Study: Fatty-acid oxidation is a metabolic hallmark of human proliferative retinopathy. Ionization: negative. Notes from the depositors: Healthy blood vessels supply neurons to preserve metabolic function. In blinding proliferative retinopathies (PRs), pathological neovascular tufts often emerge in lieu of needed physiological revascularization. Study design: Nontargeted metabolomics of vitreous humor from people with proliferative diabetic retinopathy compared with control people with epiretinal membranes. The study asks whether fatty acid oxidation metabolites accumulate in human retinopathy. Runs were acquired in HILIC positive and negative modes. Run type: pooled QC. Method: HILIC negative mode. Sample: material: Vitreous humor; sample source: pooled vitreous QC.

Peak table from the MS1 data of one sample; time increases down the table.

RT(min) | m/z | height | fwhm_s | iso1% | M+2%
4.23 | 89.027 | 1.5e5 | 2 | - | -
4.23 | 315.112 | 2.9e5 | 2 | - | -
4.23 | 446.982 | 1.4e5 | 3 | - | -
4.24 | 362.982 | 8.6e5 | 4 | - | -
4.24 | 541.338 | 3.5e5 | 2 | - | -
4.24 | 526.988 | 1.6e5 | 3 | - | -
4.24 | 138.020 | 1.4e5 | 4 | - | -
4.24 | 517.294 | 4.5e5 | 3 | 28 | -
4.24 | 85.029 | 4.2e5 | 2 | - | -
4.24 | 102.957 | 3.8e5 | 7 | - | -
4.24 | 530.326 | 1.5e5 | 2 | - | -
4.24 | 299.063 | 1.4e5 | 2 | - | -
4.24 | 460.237 | 1.4e5 | 2 | - | -
4.25 | 503.279 | 6.2e5 | 3 | 32 | 39
4.25 | 501.299 | 5.6e5 | 3 | 24 | 32
4.25 | 489.281 | 5.2e5 | 19 | 25 | -
4.25 | 309.218 | 2.4e5 | 2 | - | -
4.25 | 418.226 | 2.0e5 | 2 | - | -
4.25 | 402.975 | 1.9e5 | 2 | - | -
4.25 | 88.978 | 1.9e5 | 3 | - | -
4.25 | 141.011 | 1.4e6 | 4 | - | -
4.25 | 461.268 | 9.2e5 | 3 | 24 | 36
4.25 | 488.287 | 3.6e5 | 3 | - | -
4.25 | 529.294 | 2.2e5 | 2 | 21 | -
4.25 | 143.032 | 1.9e5 | 3 | - | -
4.25 | 325.213 | 1.7e5 | 2 | - | -
4.25 | 104.954 | 1.5e5 | 4 | - | -
4.26 | 171.028 | 1.2e6 | 11 | - | -
4.26 | 475.284 | 4.6e5 | 3 | 31 | 42
4.26 | 100.934 | 4.0e5 | 23 | - | -
4.26 | 320.972 | 3.1e5 | 4 | - | -
4.26 | 519.292 | 1.9e5 | 3 | - | -
4.26 | 474.252 | 1.7e5 | 4 | - | -
4.26 | 489.263 | 1.6e5 | 3 | 52 | -
4.26 | 137.036 | 1.6e5 | 6 | - | -
4.26 | 238.968 | 1.4e5 | 3 | - | -
4.26 | 212.065 | 3.5e5 | 16 | - | -
4.26 | 75.009 | 3.1e5 | 1 | - | -
4.27 | 389.031 | 1.4e5 | 1 | - | -
4.28 | 209.004 | 6.6e5 | 20 | - | -
4.28 | 346.020 | 1.5e5 | 3 | - | -
4.28 | 214.079 | 1.5e5 | 2 | - | -
4.29 | 359.032 | 2.6e5 | 3 | - | -
4.29 | 331.000 | 1.5e5 | 5 | - | -
4.29 | 215.074 | 3.0e5 | 35 | - | -
4.29 | 291.008 | 7.3e5 | 17 | - | -
4.29 | 455.014 | 2.9e5 | 2 | - | -
4.29 | 432.265 | 1.9e5 | 7 | - | -
4.29 | 317.021 | 1.8e5 | 5 | - | -
4.29 | 709.354 | 1.5e5 | 3 | - | -
4.29 | 545.015 | 1.4e5 | 2 | - | -
4.30 | 257.046 | 9.0e5 | 30 | - | -
4.30 | 277.028 | 4.8e5 | 12 | - | -
4.30 | 527.323 | 2.6e5 | 7 | - | -
4.30 | 175.051 | 2.2e5 | 7 | - | -
4.30 | 195.025 | 2.1e5 | 7 | - | -
4.30 | 506.302 | 1.6e5 | 2 | - | -
4.30 | 525.344 | 1.4e6 | 23 | 28 | 3
4.30 | 345.016 | 1.4e6 | 17 | - | -
4.30 | 149.046 | 1.2e6 | 3 | 8 | -
4.30 | 427.019 | 7.3e5 | 13 | - | -
4.30 | 551.032 | 6.6e5 | 11 | - | -
4.30 | 499.329 | 5.4e5 | 18 | - | -
4.30 | 509.022 | 3.8e5 | 6 | - | -
4.30 | 508.317 | 3.5e5 | 17 | - | -
4.30 | 635.360 | 3.5e5 | 14 | - | -
4.30 | 450.294 | 2.6e5 | 24 | - | -
4.30 | 633.038 | 2.5e5 | 6 | - | -
4.30 | 727.364 | 1.7e5 | 8 | - | -
4.31 | 263.012 | 1.3e6 | 20 | - | -
4.31 | 463.307 | 6.5e5 | 29 | 25 | -
4.31 | 481.318 | 4.4e5 | 17 | - | -
4.31 | 492.286 | 3.9e5 | 11 | - | -
4.31 | 235.112 | 2.8e5 | 29 | - | -
4.31 | 553.338 | 2.2e5 | 26 | - | -
4.31 | 510.295 | 1.8e5 | 3 | - | -
4.31 | 507.295 | 1.8e5 | 2 | 33 | -
4.32 | 212.083 | 3.0e5 | 13 | - | -
4.32 | 307.028 | 2.0e5 | 6 | - | -
4.32 | 470.033 | 2.5e5 | 8 | - | -
4.32 | 249.977 | 1.8e5 | 5 | - | -
4.33 | 132.030 | 4.5e5 | 4 | - | -
4.33 | 347.213 | 2.0e5 | 2 | - | -
4.33 | 201.038 | 2.0e5 | 5 | - | -
4.33 | 489.323 | 1.8e5 | 2 | - | -
4.33 | 567.356 | 1.7e5 | 1 | - | -
4.33 | 425.244 | 1.6e5 | 2 | - | -
4.33 | 105.019 | 1.3e6 | 2 | - | -
4.33 | 225.024 | 1.8e5 | 12 | - | -
4.33 | 418.250 | 1.6e5 | 5 | - | -
4.33 | 179.038 | 1.4e5 | 3 | - | -
4.34 | 494.302 | 1.0e6 | 30 | 29 | -
4.34 | 212.067 | 4.0e5 | 4 | - | -
4.34 | 212.086 | 3.6e5 | 16 | - | -
4.34 | 175.035 | 2.6e5 | 4 | - | -
4.34 | 175.035 | 2.4e5 | 4 | - | -
4.34 | 513.329 | 1.9e5 | 3 | - | -
4.34 | 119.035 | 4.8e5 | 6 | - | -
4.34 | 209.073 | 2.4e5 | 2 | - | -
4.35 | 463.013 | 2.1e5 | 5 | - | -
4.35 | 410.988 | 1.9e5 | 5 | - | -
4.35 | 304.170 | 1.7e5 | 3 | - | -
4.35 | 673.377 | 1.6e5 | 3 | - | -
4.35 | 373.011 | 4.6e5 | 13 | - | -
4.35 | 187.023 | 3.5e5 | 6 | - | -
4.35 | 142.023 | 2.9e5 | 3 | - | -
4.36 | 617.350 | 2.8e5 | 16 | - | -
4.36 | 199.171 | 1.8e5 | 3 | - | -
4.36 | 286.101 | 1.4e5 | 1 | - | -
4.36 | 551.359 | 3.5e5 | 6 | - | -
4.36 | 119.995 | 2.9e5 | 5 | - | -
4.36 | 661.375 | 1.7e5 | 4 | - | -
4.36 | 333.262 | 1.5e5 | 2 | - | -
4.36 | 211.010 | 1.4e5 | 2 | - | -
4.37 | 381.010 | 3.1e5 | 31 | - | -
4.37 | 141.028 | 2.8e5 | 3 | - | -
4.37 | 691.388 | 2.5e5 | 27 | - | -
4.37 | 303.005 | 1.8e5 | 2 | - | -
4.37 | 143.991 | 1.7e5 | 9 | - | -
4.37 | 137.035 | 1.5e5 | 2 | - | -
4.37 | 729.361 | 1.5e5 | 2 | - | -
4.37 | 202.054 | 1.4e5 | 2 | - | -
4.37 | 214.079 | 1.4e5 | 5 | - | -
4.39 | 191.056 | 8.8e5 | 5 | - | -
4.39 | 140.963 | 2.3e5 | 16 | - | -
4.40 | 306.149 | 2.0e5 | 8 | - | -
4.40 | 321.197 | 1.9e5 | 3 | - | -
4.40 | 84.991 | 1.4e5 | 4 | - | -
4.40 | 103.004 | 6.1e5 | 5 | - | -
4.40 | 278.154 | 2.7e5 | 21 | - | -
4.40 | 272.089 | 1.7e5 | 2 | - | -
4.40 | 619.348 | 1.4e5 | 2 | - | -
4.40 | 73.029 | 1.4e5 | 4 | - | -
4.40 | 554.372 | 5.4e5 | 29 | - | -
4.40 | 261.029 | 1.8e5 | 2 | - | -
4.40 | 391.108 | 1.7e5 | 4 | - | -
4.41 | 94.981 | 1.3e6 | 14 | - | -
4.41 | 163.025 | 1.3e6 | 6 | - | -
4.41 | 212.086 | 3.4e5 | 8 | - | -
4.41 | 515.300 | 2.4e5 | 7 | - | -
4.41 | 85.029 | 2.2e5 | 4 | - | -
4.41 | 291.102 | 1.7e5 | 8 | - | -
4.41 | 392.234 | 1.4e5 | 4 | - | -
4.41 | 438.276 | 1.4e5 | 3 | - | -
4.41 | 449.292 | 1.2e6 | 29 | - | -
4.41 | 468.286 | 9.6e5 | 30 | 25 | -
4.41 | 213.086 | 6.7e5 | 8 | - | -
4.41 | 482.302 | 4.3e5 | 11 | - | -
4.41 | 442.271 | 3.6e5 | 11 | - | -
4.41 | 142.023 | 3.3e5 | 2 | - | -
4.41 | 199.107 | 3.1e5 | 8 | - | -
4.41 | 420.265 | 2.9e5 | 29 | - | -
4.41 | 439.307 | 2.8e5 | 13 | - | -
4.41 | 535.328 | 2.2e5 | 10 | - | -
4.41 | 496.281 | 1.8e5 | 4 | - | -
4.41 | 453.287 | 1.7e5 | 12 | 29 | -
4.41 | 477.323 | 1.7e5 | 3 | - | -
4.41 | 636.363 | 1.5e5 | 1 | - | -
4.42 | 425.292 | 8.2e5 | 29 | 20 | -
4.42 | 434.300 | 6.8e5 | 30 | - | -
4.42 | 174.041 | 5.0e5 | 6 | - | -
4.42 | 309.105 | 3.0e5 | 8 | - | -
4.42 | 568.388 | 2.2e5 | 9 | - | -
4.42 | 528.355 | 1.8e5 | 3 | - | -
4.42 | 364.239 | 8.0e5 | 30 | - | -
4.42 | 431.281 | 2.4e5 | 13 | - | -
4.42 | 513.307 | 2.0e5 | 4 | - | -
4.42 | 382.249 | 1.9e5 | 7 | - | -
4.42 | 410.988 | 1.9e5 | 2 | - | -
4.43 | 406.250 | 3.6e5 | 29 | - | -
4.43 | 147.030 | 2.5e5 | 4 | - | -
4.43 | 468.305 | 2.0e5 | 24 | - | -
4.43 | 506.302 | 1.5e5 | 5 | - | -
4.43 | 228.105 | 2.3e5 | 6 | - | -
4.43 | 212.089 | 1.5e5 | 2 | - | -
4.43 | 435.276 | 4.7e5 | 29 | - | -
4.43 | 213.074 | 2.4e5 | 3 | - | -
4.43 | 71.014 | 1.7e5 | 2 | - | -
4.43 | 597.414 | 1.5e5 | 5 | - | -
4.44 | 141.012 | 1.6e6 | 8 | - | -
4.44 | 179.056 | 1.6e6 | 6 | - | -
4.44 | 131.083 | 1.3e6 | 5 | - | -
4.44 | 146.102 | 4.2e5 | 8 | - | -
4.44 | 185.091 | 2.0e5 | 7 | - | -
4.44 | 371.186 | 1.4e5 | 7 | - | -
4.44 | 178.087 | 1.4e5 | 2 | - | -
4.44 | 175.035 | 2.9e5 | 4 | - | -
4.45 | 299.117 | 5.8e5 | 30 | - | -
4.45 | 214.082 | 2.3e5 | 3 | - | -
4.45 | 643.365 | 1.6e5 | 4 | - | -
4.45 | 141.071 | 2.1e5 | 7 | - | -
4.45 | 141.029 | 2.0e5 | 4 | - | -
4.45 | 303.118 | 1.8e5 | 4 | - | -
4.45 | 450.276 | 1.7e5 | 2 | - | -
4.45 | 71.014 | 1.5e5 | 1 | - | -
4.46 | 157.012 | 9.5e5 | 7 | - | -
4.46 | 391.239 | 2.1e5 | 19 | - | -
4.46 | 112.986 | 2.8e5 | 18 | - | -
4.46 | 299.036 | 2.2e5 | 4 | - | -
4.47 | 217.033 | 1.5e6 | 5 | 10 | -
4.47 | 203.018 | 3.8e5 | 5 | - | -
4.47 | 293.049 | 1.5e5 | 3 | - | -
4.47 | 75.009 | 8.1e5 | 5 | - | -
4.47 | 141.005 | 2.2e5 | 2 | - | -
4.47 | 383.234 | 1.9e5 | 9 | - | -
4.47 | 117.019 | 1.9e5 | 4 | - | -
4.47 | 94.981 | 1.2e6 | 1 | - | -
4.47 | 220.008 | 1.8e5 | 1 | - | -
4.48 | 131.083 | 1.0e6 | 2 | - | -
4.48 | 357.170 | 2.4e5 | 8 | - | -
4.48 | 157.124 | 3.3e5 | 46 | - | -
4.48 | 175.035 | 2.8e5 | 4 | - | -
4.48 | 142.023 | 2.7e5 | 5 | - | -
4.49 | 119.017 | 1.0e6 | 16 | - | -
4.49 | 414.255 | 3.2e5 | 29 | - | -
4.49 | 424.260 | 2.0e5 | 3 | - | -
4.49 | 214.079 | 1.9e5 | 2 | - | -
4.49 | 555.375 | 1.8e5 | 10 | - | -
4.49 | 108.996 | 7.7e5 | 14 | - | -
4.49 | 581.371 | 2.9e5 | 29 | - | -
4.49 | 599.381 | 2.8e5 | 16 | - | -
4.49 | 130.087 | 2.0e5 | 26 | - | -
4.49 | 510.296 | 2.0e5 | 2 | - | -
4.49 | 272.089 | 1.8e5 | 5 | - | -
4.49 | 418.250 | 1.7e5 | 3 | - | -
4.49 | 123.012 | 1.7e5 | 7 | - | -
4.49 | 408.265 | 1.6e5 | 1 | - | -
4.49 | 436.279 | 1.5e5 | 2 | - | -
4.50 | 537.344 | 7.9e5 | 30 | 33 | -
4.50 | 225.080 | 5.1e5 | 32 | - | -
4.50 | 486.316 | 4.5e5 | 26 | - | -
4.50 | 416.270 | 4.3e5 | 23 | - | -
4.50 | 175.051 | 2.9e5 | 3 | - | -
4.50 | 250.108 | 2.9e5 | 26 | - | -
4.50 | 448.260 | 2.0e5 | 2 | - | -
4.50 | 513.330 | 1.7e5 | 4 | - | -
4.50 | 425.244 | 1.4e5 | 3 | - | -
4.50 | 391.258 | 1.4e5 | 6 | - | -
4.50 | 497.313 | 9.6e5 | 24 | 24 | -
4.50 | 334.144 | 2.5e5 | 6 | - | -
4.51 | 509.313 | 2.3e5 | 3 | - | -
4.51 | 467.302 | 8.5e5 | 29 | - | -
4.51 | 539.323 | 2.1e5 | 3 | - | -
4.51 | 174.059 | 3.9e5 | 29 | - | -
4.51 | 451.308 | 2.7e5 | 29 | - | -
4.52 | 212.065 | 3.3e5 | 12 | - | -
4.52 | 155.046 | 3.2e5 | 4 | - | -
4.53 | 169.012 | 2.6e5 | 4 | - | -
4.53 | 87.009 | 6.1e5 | 6 | - | -
4.54 | 157.033 | 2.4e5 | 3 | - | -
4.54 | 447.276 | 1.9e5 | 2 | - | -
4.54 | 261.128 | 1.7e5 | 2 | - | -
4.54 | 457.296 | 1.6e5 | 4 | - | -
4.54 | 270.102 | 1.4e5 | 4 | - | -
4.54 | 94.981 | 1.6e6 | 2 | - | -
4.54 | 141.012 | 1.3e6 | 8 | 5 | -
4.54 | 192.070 | 6.4e5 | 30 | - | -
4.54 | 365.223 | 6.1e5 | 30 | - | -
4.54 | 283.029 | 2.2e5 | 19 | - | -
4.54 | 147.030 | 2.1e5 | 5 | - | -
4.54 | 580.387 | 1.6e5 | 4 | - | -
4.54 | 495.334 | 1.6e5 | 4 | - | -
4.54 | 249.977 | 1.5e5 | 3 | - | -
4.55 | 382.202 | 1.5e5 | 2 | - | -
4.55 | 478.271 | 1.4e5 | 3 | - | -
4.56 | 181.051 | 2.4e5 | 5 | - | -
4.56 | 469.270 | 1.5e5 | 3 | - | -
4.56 | 492.334 | 1.4e5 | 6 | - | -
4.57 | 119.017 | 1.2e6 | 5 | - | -
4.57 | 108.996 | 9.0e5 | 6 | - | -
4.57 | 175.035 | 3.2e5 | 11 | - | -
4.57 | 85.027 | 1.9e5 | 12 | - | -
4.57 | 464.310 | 1.8e5 | 8 | - | -
4.57 | 567.356 | 1.4e5 | 3 | - | -
4.57 | 347.212 | 1.5e5 | 4 | - | -
4.58 | 523.328 | 2.9e5 | 21 | - | -
4.58 | 527.323 | 2.3e5 | 16 | 22 | -
4.58 | 213.086 | 1.8e5 | 4 | - | -
4.58 | 450.323 | 3.2e5 | 28 | - | -
4.58 | 454.271 | 2.5e5 | 12 | - | -
4.58 | 450.276 | 2.1e5 | 5 | - | -
4.59 | 94.981 | 1.6e6 | 2 | - | -
4.59 | 459.313 | 3.7e5 | 19 | - | -
4.59 | 475.307 | 3.2e5 | 29 | 39 | -
4.59 | 496.281 | 1.4e5 | 4 | - | -
4.59 | 471.297 | 5.0e5 | 19 | - | -
4.60 | 175.051 | 3.7e5 | 10 | - | -
4.60 | 209.073 | 2.4e5 | 22 | - | -
4.60 | 145.098 | 1.6e6 | 7 | - | -
4.60 | 510.296 | 1.7e5 | 8 | - | -
4.60 | 243.031 | 1.6e5 | 9 | - | -
4.61 | 212.067 | 2.3e5 | 2 | - | -
4.61 | 408.284 | 7.2e5 | 29 | - | -
4.61 | 348.070 | 4.7e5 | 4 | 18 | -
4.61 | 159.030 | 2.3e5 | 4 | - | -
4.61 | 235.064 | 1.8e5 | 5 | - | -
4.62 | 326.089 | 1.5e6 | 5 | 17 | -
4.62 | 141.011 | 1.1e6 | 4 | - | -
4.62 | 196.054 | 3.9e5 | 7 | - | -
4.62 | 121.030 | 2.4e5 | 24 | - | -
4.62 | 108.996 | 9.5e5 | 2 | - | -
4.62 | 141.024 | 8.7e5 | 6 | - | -
4.62 | 212.084 | 3.7e5 | 8 | - | -
4.62 | 461.292 | 2.1e5 | 17 | 25 | -
4.62 | 141.030 | 2.1e5 | 4 | - | -
4.62 | 515.300 | 1.7e5 | 2 | - | -
4.62 | 673.377 | 1.6e5 | 7 | - | -
4.62 | 207.080 | 1.5e5 | 18 | - | -
4.62 | 519.333 | 1.4e5 | 3 | - | -
4.62 | 477.341 | 1.4e5 | 2 | - | -
4.63 | 136.991 | 3.3e5 | 23 | - | -
4.63 | 365.242 | 1.5e5 | 3 | - | -
4.63 | 289.073 | 1.5e5 | 7 | - | -
4.64 | 480.286 | 2.3e5 | 20 | - | -
4.65 | 156.013 | 1.0e6 | 200 | - | -
4.65 | 203.023 | 1.6e5 | 13 | - | -
4.66 | 299.006 | 6.8e5 | 36 | - | -
4.67 | 211.065 | 7.7e5 | 30 | - | -
4.67 | 117.001 | 3.9e5 | 19 | - | -
4.67 | 212.086 | 3.4e5 | 14 | - | -
4.67 | 304.170 | 1.7e5 | 6 | - | -
4.67 | 273.241 | 1.4e5 | 3 | - | -
4.67 | 119.017 | 1.3e6 | 11 | - | -
4.67 | 108.996 | 1.1e6 | 3 | - | -
4.67 | 208.069 | 8.3e5 | 32 | - | -
4.67 | 194.057 | 7.3e5 | 31 | - | -
4.67 | 76.970 | 6.1e5 | 14 | - | -
4.67 | 476.339 | 3.7e5 | 28 | - | -
4.67 | 169.017 | 3.5e5 | 33 | - | -
4.67 | 175.037 | 2.9e5 | 11 | - | -
4.67 | 100.934 | 2.9e5 | 7 | - | -
4.67 | 267.091 | 2.7e5 | 32 | - | -
4.67 | 306.149 | 2.1e5 | 13 | - | -
4.67 | 555.375 | 1.5e5 | 3 | - | -
4.67 | 506.302 | 1.4e5 | 4 | - | -
4.68 | 257.070 | 1.1e6 | 18 | - | -
4.68 | 493.318 | 8.4e5 | 22 | 25 | -
4.68 | 432.265 | 2.2e5 | 13 | - | -
4.68 | 272.089 | 2.1e5 | 15 | - | -
4.68 | 390.255 | 6.9e5 | 29 | - | -
4.68 | 253.075 | 6.0e5 | 32 | - | -
4.68 | 299.063 | 2.4e5 | 10 | - | -
4.68 | 116.027 | 1.8e5 | 17 | - | -
4.68 | 145.014 | 1.3e6 | 1 | - | -
4.68 | 291.102 | 2.3e5 | 18 | - | -
4.69 | 141.011 | 1.1e6 | 6 | - | -
4.69 | 212.064 | 3.1e5 | 6 | - | -
4.69 | 309.083 | 1.6e5 | 3 | - | -
4.70 | 119.035 | 1.5e5 | 3 | - | -
4.70 | 154.947 | 9.5e5 | 11 | - | -
4.70 | 175.050 | 3.1e5 | 4 | - | -
4.70 | 141.028 | 1.6e5 | 4 | - | -
4.71 | 476.291 | 1.9e5 | 4 | - | -
4.71 | 233.046 | 1.8e5 | 6 | - | -
4.71 | 115.004 | 6.3e5 | 2 | - | -
4.71 | 202.987 | 1.9e5 | 19 | - | -
4.71 | 519.333 | 1.5e5 | 5 | - | -
4.72 | 132.996 | 1.9e5 | 4 | - | -
4.72 | 202.026 | 1.5e5 | 3 | - | -
4.72 | 108.996 | 1.1e6 | 2 | - | -
4.72 | 194.053 | 5.9e5 | 30 | - | -
4.72 | 286.105 | 3.4e5 | 25 | - | -
4.72 | 218.007 | 2.9e5 | 26 | - | -
4.73 | 141.011 | 1.0e6 | 4 | - | -
4.73 | 142.998 | 2.0e5 | 2 | - | -
4.74 | 71.014 | 2.5e5 | 3 | - | -
4.74 | 263.107 | 2.2e5 | 20 | - | -
4.74 | 208.073 | 1.3e6 | 32 | - | -
4.74 | 220.065 | 3.4e5 | 27 | - | -
4.74 | 205.054 | 2.9e5 | 27 | - | -
4.74 | 211.010 | 2.7e5 | 14 | - | -
4.74 | 202.054 | 1.8e5 | 9 | - | -
4.74 | 365.110 | 1.5e5 | 2 | - | -
4.75 | 267.036 | 2.3e5 | 8 | - | -
4.75 | 301.096 | 2.0e5 | 4 | - | -
4.75 | 200.989 | 9.8e5 | 14 | - | -
4.75 | 116.037 | 1.9e5 | 2 | - | -
4.75 | 129.019 | 8.0e5 | 2 | - | -
4.75 | 115.040 | 4.9e5 | 26 | - | -
4.75 | 351.094 | 2.2e5 | 4 | - | -
4.75 | 246.995 | 1.4e5 | 3 | - | -
4.76 | 261.057 | 1.4e5 | 3 | - | -
4.76 | 98.972 | 8.0e5 | 1 | - | -
4.76 | 129.056 | 7.2e5 | 22 | 6 | -
4.76 | 71.014 | 5.9e5 | 2 | - | -
4.77 | 163.025 | 1.8e5 | 3 | - | -
4.77 | 95.980 | 1.8e5 | 5 | - | -
4.77 | 246.940 | 1.8e5 | 3 | - | -
4.77 | 293.789 | 1.6e5 | 2 | - | -
4.77 | 181.010 | 1.5e6 | 37 | 7 | -
4.77 | 129.019 | 9.1e5 | 1 | - | -
4.77 | 246.981 | 6.0e5 | 4 | - | -
4.77 | 232.925 | 5.6e5 | 5 | - | -
4.77 | 191.020 | 4.8e5 | 4 | - | -
4.77 | 85.029 | 3.7e5 | 2 | - | -
4.77 | 105.019 | 2.5e5 | 2 | - | -
4.77 | 183.188 | 1.8e5 | 5 | - | -
4.77 | 249.977 | 1.4e5 | 4 | - | -
4.78 | 204.971 | 3.0e5 | 3 | - | -
4.78 | 234.921 | 1.6e5 | 2 | - | -
